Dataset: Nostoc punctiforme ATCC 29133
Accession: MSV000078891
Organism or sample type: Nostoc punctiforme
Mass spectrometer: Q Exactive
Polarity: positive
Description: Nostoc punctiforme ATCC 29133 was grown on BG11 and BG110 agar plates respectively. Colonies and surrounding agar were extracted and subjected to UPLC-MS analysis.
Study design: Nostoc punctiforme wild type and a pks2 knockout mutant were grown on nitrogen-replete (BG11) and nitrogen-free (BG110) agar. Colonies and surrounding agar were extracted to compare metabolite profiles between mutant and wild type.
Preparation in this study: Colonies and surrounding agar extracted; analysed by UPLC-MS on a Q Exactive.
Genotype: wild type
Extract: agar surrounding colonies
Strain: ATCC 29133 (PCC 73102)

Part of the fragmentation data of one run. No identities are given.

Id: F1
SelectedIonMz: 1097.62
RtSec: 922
mass_to_charge: [311.258,312.262,773.513,817.379,819.395,820.398,843.396,844.401,845.408,935.563,936.576,1097.619]
rel_int: [0.01,0.01,0.01,0.01,0.12,0.05,0.04,0.02,0.01,0.02,0.01,1.00]

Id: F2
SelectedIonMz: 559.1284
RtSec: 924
mass_to_charge: [92.039,104.107,107.967,300.076,337.157,349.158,418.184,418.685,430.183,430.686,431.189,431.693,499.278,557.415,559.129]
rel_int: [0.01,0.02,0.01,0.01,0.02,0.01,0.03,0.02,0.02,0.01,0.02,0.01,0.01,0.02,1.00]

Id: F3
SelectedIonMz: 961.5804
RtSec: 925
mass_to_charge: [92.040,134.948,199.072,283.017,331.224,513.519,681.344,682.345,683.358,684.359,702.638,799.527,800.531,961.581]
rel_int: [0.03,0.01,0.01,0.01,0.01,0.01,0.11,0.03,0.14,0.04,0.02,0.02,0.01,1.00]

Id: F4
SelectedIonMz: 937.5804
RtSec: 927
mass_to_charge: [657.342,658.347,683.359,684.365,775.524,776.531,935.567,937.581]
rel_int: [0.17,0.05,0.07,0.02,0.03,0.01,0.01,1.00]

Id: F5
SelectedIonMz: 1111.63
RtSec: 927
mass_to_charge: [311.258,313.274,337.273,574.490,773.516,831.391,833.410,834.414,835.419,857.409,858.413,859.433,1111.634]
rel_int: [0.01,0.01,0.01,0.01,0.01,0.01,0.14,0.05,0.01,0.05,0.02,0.01,1.00]

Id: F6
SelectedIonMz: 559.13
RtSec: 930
mass_to_charge: [92.047,104.107,107.967,418.182,418.686,419.190,430.184,430.682,431.191,499.280,557.419,559.129]
rel_int: [0.01,0.02,0.01,0.04,0.02,0.01,0.02,0.01,0.02,0.02,0.01,1.00]

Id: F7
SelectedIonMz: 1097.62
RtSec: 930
mass_to_charge: [311.257,312.261,509.144,574.489,773.515,819.395,820.397,843.399,844.400,845.412,935.568,1097.619]
rel_int: [0.01,0.01,0.01,0.01,0.01,0.12,0.04,0.04,0.01,0.01,0.02,1.00]

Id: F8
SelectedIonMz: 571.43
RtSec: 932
mass_to_charge: [95.085,107.967,116.070,380.314,381.318,437.192,438.195,439.197,439.389,569.305,571.427]
rel_int: [0.03,0.05,0.05,0.19,0.06,1.00,0.27,0.03,0.05,0.04,0.76]

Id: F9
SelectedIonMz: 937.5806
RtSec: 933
mass_to_charge: [92.039,657.343,658.346,683.358,684.361,775.525,776.536,935.571,937.581]
rel_int: [0.01,0.16,0.05,0.07,0.02,0.02,0.01,0.02,1.00]

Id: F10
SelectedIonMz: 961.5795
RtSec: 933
mass_to_charge: [92.046,161.204,167.083,198.975,283.017,286.115,627.183,681.342,682.345,683.358,684.353,702.633,793.496,799.534,800.533,961.581]
rel_int: [0.05,0.01,0.01,0.01,0.01,0.01,0.01,0.11,0.03,0.12,0.05,0.04,0.01,0.01,0.01,1.00]

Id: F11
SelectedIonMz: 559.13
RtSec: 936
mass_to_charge: [92.047,104.107,107.967,337.157,350.163,418.183,418.685,419.188,430.183,430.685,431.192,499.274,557.419,559.129]
rel_int: [0.02,0.03,0.01,0.02,0.01,0.04,0.02,0.01,0.01,0.01,0.02,0.02,0.01,1.00]

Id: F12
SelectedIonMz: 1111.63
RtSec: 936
mass_to_charge: [311.259,313.273,335.257,337.270,523.160,573.490,574.488,773.514,831.396,833.411,834.414,835.424,857.410,858.410,1111.634]
rel_int: [0.01,0.01,0.01,0.01,0.01,0.01,0.01,0.01,0.01,0.14,0.05,0.01,0.05,0.02,1.00]

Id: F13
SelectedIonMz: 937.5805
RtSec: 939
mass_to_charge: [495.294,657.343,658.346,683.356,684.363,775.524,935.555,937.581]
rel_int: [0.01,0.17,0.05,0.07,0.02,0.02,0.02,1.00]

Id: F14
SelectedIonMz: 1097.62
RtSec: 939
mass_to_charge: [92.046,311.256,312.261,337.273,574.488,773.513,817.378,819.394,820.400,843.391,844.394,935.568,936.572,1097.618]
rel_int: [0.01,0.02,0.01,0.01,0.01,0.01,0.01,0.12,0.03,0.05,0.01,0.02,0.01,1.00]

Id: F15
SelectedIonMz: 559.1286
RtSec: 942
mass_to_charge: [104.107,107.967,300.077,337.157,349.156,418.182,418.686,419.188,430.183,430.684,431.189,499.278,557.426,559.129]
rel_int: [0.03,0.02,0.01,0.01,0.01,0.03,0.01,0.01,0.02,0.01,0.02,0.02,0.01,1.00]

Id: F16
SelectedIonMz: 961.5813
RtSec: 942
mass_to_charge: [74.017,99.899,115.843,196.124,198.973,241.293,321.156,367.287,681.341,682.346,683.359,684.367,702.633,793.485,799.530,961.582]
rel_int: [0.01,0.01,0.01,0.01,0.01,0.01,0.01,0.01,0.13,0.05,0.13,0.05,0.04,0.02,0.04,1.00]

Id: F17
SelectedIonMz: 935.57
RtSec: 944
mass_to_charge: [81.070,85.029,91.039,107.967,145.050,217.119,311.256,312.260,313.265,337.271,338.275,339.152,339.283,573.487,574.489,575.493,592.499,655.328,657.343,683.357,775.531,935.565]
rel_int: [0.03,0.04,0.03,0.03,0.03,0.03,0.58,0.37,0.04,0.31,0.31,0.03,0.05,0.12,0.34,0.14,0.03,0.04,0.80,0.33,0.10,1.00]

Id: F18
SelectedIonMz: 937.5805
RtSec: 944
mass_to_charge: [92.047,495.290,657.343,658.345,683.360,684.362,775.530,776.535,935.565,937.581]
rel_int: [0.01,0.01,0.16,0.05,0.08,0.02,0.02,0.02,0.02,1.00]

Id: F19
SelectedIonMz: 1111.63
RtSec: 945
mass_to_charge: [97.028,311.257,312.259,313.273,574.489,773.519,833.410,834.413,835.434,857.409,858.413,1111.634]
rel_int: [0.01,0.01,0.01,0.01,0.01,0.01,0.13,0.06,0.01,0.06,0.02,1.00]

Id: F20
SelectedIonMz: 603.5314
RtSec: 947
mass_to_charge: [57.070,67.055,69.070,81.070,83.086,85.101,95.086,97.101,107.085,107.967,109.101,111.117,121.101,123.116,135.116,149.132,247.241,259.169,265.252,353.265,407.843,603.532]
rel_int: [0.13,0.24,0.53,0.63,0.69,0.10,0.90,0.68,0.14,0.50,0.42,0.25,0.43,0.12,0.31,0.13,0.25,0.11,0.68,0.23,0.13,1.00]

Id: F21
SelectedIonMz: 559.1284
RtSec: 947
mass_to_charge: [92.039,104.107,107.967,337.159,337.658,339.155,407.138,418.185,418.685,419.191,430.183,430.684,431.191,431.692,499.274,500.282,557.419,559.129]
rel_int: [0.01,0.03,0.01,0.01,0.01,0.01,0.01,0.03,0.02,0.01,0.01,0.01,0.02,0.01,0.02,0.01,0.01,1.00]

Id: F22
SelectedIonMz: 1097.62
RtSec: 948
mass_to_charge: [92.039,311.259,312.261,337.275,574.491,817.386,819.394,820.398,843.393,844.396,845.415,935.569,936.573,961.577,1097.618]
rel_int: [0.01,0.02,0.01,0.01,0.01,0.01,0.12,0.04,0.04,0.02,0.01,0.01,0.01,0.01,1.00]

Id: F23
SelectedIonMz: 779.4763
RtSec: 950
mass_to_charge: [69.071,81.070,83.086,95.086,107.967,109.101,135.117,198.974,206.018,216.984,337.274,354.842,439.819,589.518,590.518,591.532,605.541,779.474]
rel_int: [0.04,0.04,0.05,0.04,0.09,0.04,0.04,1.00,0.03,0.07,0.03,0.08,0.03,0.30,0.16,0.53,0.08,0.68]

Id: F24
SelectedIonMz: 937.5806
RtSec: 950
mass_to_charge: [92.039,495.292,657.343,658.346,683.357,684.361,755.794,775.528,776.534,935.561,937.581]
rel_int: [0.01,0.01,0.16,0.04,0.06,0.02,0.01,0.03,0.01,0.02,1.00]

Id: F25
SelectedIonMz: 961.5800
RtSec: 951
mass_to_charge: [133.161,198.974,681.344,682.347,683.358,684.362,702.635,793.496,799.528,961.582]
rel_int: [0.01,0.01,0.13,0.05,0.16,0.06,0.03,0.01,0.02,1.00]

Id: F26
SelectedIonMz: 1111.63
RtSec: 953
mass_to_charge: [311.257,312.260,337.273,338.276,523.162,573.482,574.490,773.510,833.410,834.414,857.411,858.417,859.424,1111.634]
rel_int: [0.02,0.01,0.01,0.01,0.01,0.01,0.01,0.01,0.15,0.05,0.05,0.02,0.01,1.00]

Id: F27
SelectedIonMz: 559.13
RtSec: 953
mass_to_charge: [104.107,107.967,300.079,337.158,349.161,353.266,418.183,418.686,419.188,430.182,430.683,431.188,499.281,500.282,557.429,559.129]
rel_int: [0.04,0.02,0.01,0.02,0.01,0.01,0.05,0.01,0.01,0.03,0.01,0.02,0.03,0.01,0.01,1.00]

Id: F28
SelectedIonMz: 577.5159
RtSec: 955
mass_to_charge: [57.070,67.055,69.070,71.086,73.029,81.070,83.086,85.101,89.060,95.086,97.101,107.967,109.101,111.117,121.101,123.117,133.086,137.132,149.133,239.237,325.273,577.517]
rel_int: [0.45,0.27,0.36,0.45,0.73,0.51,0.69,0.36,0.21,1.00,0.74,0.40,0.60,0.34,0.17,0.28,0.21,0.23,0.19,0.21,0.20,0.96]

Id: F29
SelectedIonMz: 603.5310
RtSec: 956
mass_to_charge: [57.070,67.055,69.070,73.029,81.070,83.086,92.046,95.086,97.101,107.967,109.101,111.117,113.096,121.101,123.116,135.116,149.132,227.127,247.240,265.251,353.266,603.530]
rel_int: [0.19,0.31,0.41,0.16,0.63,0.58,0.16,0.90,0.58,0.36,0.53,0.23,0.11,0.39,0.19,0.42,0.20,0.11,0.19,0.33,0.45,1.00]

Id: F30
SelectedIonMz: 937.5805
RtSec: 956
mass_to_charge: [92.039,495.293,657.343,658.346,683.357,684.361,775.529,776.536,935.565,937.582]
rel_int: [0.01,0.01,0.15,0.05,0.07,0.03,0.02,0.01,0.02,1.00]

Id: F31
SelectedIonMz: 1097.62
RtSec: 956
mass_to_charge: [163.059,311.257,312.261,574.491,773.514,817.373,819.395,820.399,843.396,844.394,845.411,935.567,936.568,1097.619]
rel_int: [0.01,0.02,0.01,0.01,0.01,0.01,0.13,0.04,0.05,0.02,0.01,0.02,0.01,1.00]

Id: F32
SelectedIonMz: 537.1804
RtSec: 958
mass_to_charge: [86.097,91.057,104.107,105.110,107.967,167.055,184.073,185.076,223.063,229.045,285.009,299.061,300.061,355.069,356.070,406.123,407.127,518.360,519.363]
rel_int: [0.04,0.05,0.67,0.05,0.08,0.04,1.00,0.06,0.05,0.09,0.04,0.12,0.04,0.08,0.03,0.45,0.11,0.07,0.05]

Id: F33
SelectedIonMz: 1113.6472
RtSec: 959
mass_to_charge: [773.516,833.411,834.414,835.421,836.428,857.412,858.409,859.419,1111.635,1113.647]
rel_int: [0.02,0.12,0.08,0.06,0.02,0.05,0.03,0.03,0.42,1.00]

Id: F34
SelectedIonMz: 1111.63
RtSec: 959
mass_to_charge: [311.257,312.262,313.273,335.259,337.272,573.484,574.492,773.508,831.393,833.410,834.412,835.426,857.410,858.414,859.425,939.587,1111.634]
rel_int: [0.02,0.01,0.01,0.01,0.01,0.01,0.01,0.02,0.01,0.16,0.04,0.01,0.06,0.02,0.01,0.01,1.00]

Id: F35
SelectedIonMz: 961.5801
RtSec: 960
mass_to_charge: [117.891,198.974,459.477,681.340,682.349,683.357,684.361,702.631,741.250,793.497,799.529,819.507,874.211,961.582]
rel_int: [0.01,0.01,0.01,0.12,0.04,0.13,0.06,0.04,0.01,0.02,0.02,0.01,0.01,1.00]

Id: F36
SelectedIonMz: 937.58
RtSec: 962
mass_to_charge: [495.293,657.343,658.345,683.358,684.361,775.533,776.531,935.558,937.582]
rel_int: [0.01,0.18,0.06,0.07,0.02,0.02,0.01,0.02,1.00]

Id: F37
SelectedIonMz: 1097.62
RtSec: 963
mass_to_charge: [92.040,311.257,312.261,337.271,509.146,574.490,773.516,817.380,819.394,820.397,843.394,844.394,845.411,935.569,936.567,1097.618]
rel_int: [0.01,0.02,0.01,0.01,0.01,0.01,0.01,0.01,0.12,0.04,0.04,0.02,0.01,0.01,0.01,1.00]

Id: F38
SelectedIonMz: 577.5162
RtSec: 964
mass_to_charge: [57.070,67.055,69.070,71.050,71.086,73.029,81.070,83.086,85.101,95.086,97.101,109.101,111.117,123.117,125.132,137.132,139.148,151.148,361.381,379.392,380.395,577.516]
rel_int: [0.34,0.11,0.31,0.17,0.28,0.14,0.45,0.68,0.21,0.59,1.00,0.48,0.73,0.35,0.33,0.24,0.11,0.13,0.16,0.48,0.13,0.18]

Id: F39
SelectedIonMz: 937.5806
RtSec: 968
mass_to_charge: [495.294,599.448,657.343,658.345,683.358,684.367,775.530,776.542,935.565,937.582]
rel_int: [0.01,0.01,0.17,0.06,0.07,0.02,0.03,0.01,0.02,1.00]

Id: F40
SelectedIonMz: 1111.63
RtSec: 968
mass_to_charge: [97.028,145.049,311.257,313.272,314.276,335.257,336.259,337.271,523.160,574.491,773.514,831.386,833.409,834.414,835.425,857.406,858.412,859.427,1111.634]
rel_int: [0.01,0.01,0.02,0.01,0.01,0.01,0.01,0.01,0.01,0.01,0.02,0.01,0.15,0.05,0.01,0.05,0.02,0.01,1.00]

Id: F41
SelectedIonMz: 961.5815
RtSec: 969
mass_to_charge: [92.039,164.825,198.976,298.987,362.437,485.593,519.293,658.753,681.341,682.342,683.357,684.360,702.634,793.497,799.532,800.521,822.057,961.581]
rel_int: [0.03,0.01,0.01,0.01,0.01,0.01,0.01,0.01,0.16,0.05,0.16,0.05,0.03,0.02,0.03,0.01,0.01,1.00]

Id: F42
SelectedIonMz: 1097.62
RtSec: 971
mass_to_charge: [311.258,312.260,337.271,338.275,574.488,773.515,774.512,817.374,819.395,820.399,843.398,844.405,845.413,935.564,936.567,1097.618]
rel_int: [0.02,0.01,0.01,0.01,0.02,0.01,0.01,0.01,0.12,0.04,0.04,0.01,0.01,0.02,0.01,1.00]

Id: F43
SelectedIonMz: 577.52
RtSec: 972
mass_to_charge: [57.070,67.055,69.070,71.050,71.086,81.070,83.086,85.065,85.101,95.086,97.101,98.105,109.101,111.117,123.117,125.132,137.132,139.148,151.147,361.381,379.391,380.395]
rel_int: [0.22,0.10,0.23,0.15,0.22,0.39,0.60,0.08,0.17,0.49,1.00,0.07,0.38,0.64,0.34,0.32,0.20,0.12,0.11,0.16,0.41,0.13]

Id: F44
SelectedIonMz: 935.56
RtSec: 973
mass_to_charge: [85.029,91.039,95.086,198.974,237.221,311.256,312.260,313.263,337.272,338.275,339.278,573.485,574.488,575.493,592.493,599.450,655.329,657.343,658.346,683.359,775.530,935.565]
rel_int: [0.07,0.03,0.04,0.02,0.03,0.52,0.35,0.09,0.39,0.30,0.06,0.15,0.28,0.10,0.03,0.03,0.03,0.72,0.03,0.22,0.08,1.00]

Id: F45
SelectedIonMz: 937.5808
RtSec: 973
mass_to_charge: [92.039,599.447,657.343,658.347,683.358,684.360,775.537,776.528,935.555,937.581]
rel_int: [0.01,0.01,0.18,0.04,0.06,0.02,0.02,0.01,0.03,1.00]

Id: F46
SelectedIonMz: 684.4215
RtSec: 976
mass_to_charge: [107.967,115.087,133.097,277.920,501.353,529.385,599.446,600.451,601.451]
rel_int: [0.08,0.12,0.03,0.04,0.08,0.06,1.00,0.35,0.03]

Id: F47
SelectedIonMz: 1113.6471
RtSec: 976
mass_to_charge: [775.530,833.410,834.414,835.421,836.426,857.407,858.418,859.427,860.430,1111.634,1113.647]
rel_int: [0.01,0.12,0.06,0.06,0.01,0.04,0.02,0.03,0.01,0.39,1.00]

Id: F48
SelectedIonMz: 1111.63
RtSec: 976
mass_to_charge: [145.049,311.258,313.272,314.278,335.257,337.272,338.278,523.164,573.490,574.492,773.513,833.409,833.568,834.413,835.427,857.409,858.416,1111.634]
rel_int: [0.01,0.02,0.01,0.01,0.01,0.01,0.01,0.01,0.01,0.01,0.01,0.14,0.01,0.04,0.01,0.06,0.02,1.00]

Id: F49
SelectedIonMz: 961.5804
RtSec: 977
mass_to_charge: [198.974,216.878,249.853,271.912,519.291,599.449,681.342,682.346,683.358,684.363,702.636,773.368,793.488,799.527,800.529,903.231,961.581]
rel_int: [0.02,0.01,0.01,0.01,0.01,0.01,0.14,0.04,0.12,0.05,0.04,0.01,0.03,0.02,0.01,0.01,1.00]

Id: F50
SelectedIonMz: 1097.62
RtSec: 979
mass_to_charge: [163.060,311.258,312.261,313.269,337.273,574.490,773.516,817.372,819.396,820.397,843.393,844.402,845.414,935.565,936.562,937.592,1097.619]
rel_int: [0.01,0.02,0.01,0.01,0.01,0.01,0.01,0.01,0.13,0.04,0.05,0.01,0.01,0.02,0.01,0.01,1.00]

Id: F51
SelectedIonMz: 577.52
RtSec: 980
mass_to_charge: [57.070,67.055,69.070,71.050,71.086,81.070,83.086,85.065,85.101,95.086,97.101,98.105,109.101,111.117,123.117,125.132,137.132,139.148,151.147,361.381,379.392,380.395]
rel_int: [0.24,0.11,0.25,0.18,0.25,0.42,0.58,0.09,0.18,0.52,1.00,0.08,0.41,0.68,0.35,0.32,0.22,0.11,0.13,0.16,0.49,0.14]

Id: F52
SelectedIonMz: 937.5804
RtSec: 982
mass_to_charge: [495.295,599.450,657.343,658.346,683.358,684.358,775.525,776.534,935.562,937.582]
rel_int: [0.01,0.01,0.17,0.06,0.07,0.03,0.02,0.01,0.03,1.00]

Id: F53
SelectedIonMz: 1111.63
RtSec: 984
mass_to_charge: [311.258,312.262,313.271,314.276,335.257,337.271,338.276,523.161,574.485,773.514,774.522,831.396,833.410,834.411,835.420,857.409,858.418,859.424,939.578,1111.634]
rel_int: [0.02,0.01,0.01,0.01,0.01,0.01,0.01,0.01,0.02,0.02,0.01,0.01,0.14,0.05,0.01,0.05,0.02,0.01,0.01,1.00]

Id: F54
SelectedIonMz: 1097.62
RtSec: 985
mass_to_charge: [163.060,311.256,312.260,313.269,337.272,573.483,574.489,657.344,773.512,817.375,819.394,820.395,843.390,844.398,845.416,935.564,936.568,937.573,1097.618]
rel_int: [0.01,0.02,0.01,0.01,0.01,0.01,0.02,0.01,0.01,0.01,0.13,0.04,0.04,0.01,0.01,0.02,0.01,0.01,1.00]

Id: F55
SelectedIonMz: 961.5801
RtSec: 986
mass_to_charge: [92.046,198.974,339.292,365.101,681.342,682.348,683.357,684.361,702.632,793.498,799.534,901.303,910.154,961.581]
rel_int: [0.03,0.02,0.01,0.01,0.13,0.04,0.13,0.04,0.03,0.03,0.04,0.01,0.01,1.00]

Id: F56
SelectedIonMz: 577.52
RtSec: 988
mass_to_charge: [57.070,67.055,69.070,71.050,71.086,73.029,81.070,83.086,85.101,95.086,97.101,109.101,111.117,123.117,125.132,137.132,139.148,151.148,361.381,379.392,380.395,577.516]
rel_int: [0.23,0.12,0.23,0.15,0.25,0.09,0.38,0.55,0.18,0.53,1.00,0.42,0.63,0.32,0.30,0.25,0.11,0.12,0.17,0.39,0.14,0.12]

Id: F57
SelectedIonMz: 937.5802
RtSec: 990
mass_to_charge: [92.038,495.295,599.451,657.343,658.344,683.359,684.358,775.529,776.544,935.562,937.582]
rel_int: [0.01,0.01,0.01,0.16,0.05,0.07,0.03,0.02,0.01,0.04,1.00]

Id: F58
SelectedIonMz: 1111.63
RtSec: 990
mass_to_charge: [145.049,311.257,312.260,313.271,314.276,335.256,337.272,338.277,523.165,573.485,574.488,773.514,831.386,833.410,834.412,835.420,857.411,858.414,859.429,939.588,1111.634]
rel_int: [0.01,0.02,0.01,0.01,0.01,0.01,0.01,0.01,0.01,0.01,0.02,0.01,0.01,0.14,0.05,0.01,0.05,0.02,0.01,0.01,1.00]

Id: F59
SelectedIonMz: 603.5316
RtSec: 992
mass_to_charge: [67.055,69.070,71.086,81.070,83.086,85.101,89.060,95.086,97.101,107.086,107.966,109.101,111.117,121.101,123.116,133.085,135.116,149.132,247.241,265.252,601.455,603.533]
rel_int: [0.31,0.55,0.19,0.60,0.64,0.24,0.24,0.95,0.59,0.17,0.23,0.66,0.24,0.41,0.22,0.18,0.39,0.23,0.16,0.33,0.52,1.00]

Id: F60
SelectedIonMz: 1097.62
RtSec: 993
mass_to_charge: [163.059,311.256,312.260,337.272,338.275,573.485,574.491,773.515,817.377,819.394,820.398,843.393,844.399,845.404,935.570,936.574,1097.618]
rel_int: [0.01,0.02,0.01,0.01,0.01,0.01,0.02,0.01,0.01,0.13,0.04,0.04,0.02,0.01,0.01,0.01,1.00]

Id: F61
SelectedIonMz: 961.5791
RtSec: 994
mass_to_charge: [198.973,283.018,354.842,521.312,681.343,682.345,683.358,684.359,702.634,793.496,799.533,800.535,961.581]
rel_int: [0.02,0.01,0.01,0.01,0.14,0.04,0.11,0.04,0.03,0.04,0.03,0.01,1.00]

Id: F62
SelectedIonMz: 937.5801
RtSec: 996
mass_to_charge: [495.292,657.343,658.346,683.357,684.365,775.521,776.534,935.562,937.581]
rel_int: [0.01,0.16,0.06,0.07,0.02,0.02,0.01,0.02,1.00]

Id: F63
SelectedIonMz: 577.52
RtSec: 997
mass_to_charge: [57.070,67.055,69.070,71.050,71.086,73.029,81.070,83.086,85.101,95.086,97.101,109.101,111.117,123.117,125.132,135.116,137.132,139.148,151.147,361.380,379.391,577.516]
rel_int: [0.31,0.17,0.31,0.15,0.33,0.25,0.51,0.63,0.24,0.79,1.00,0.52,0.62,0.32,0.31,0.12,0.25,0.12,0.12,0.16,0.39,0.28]
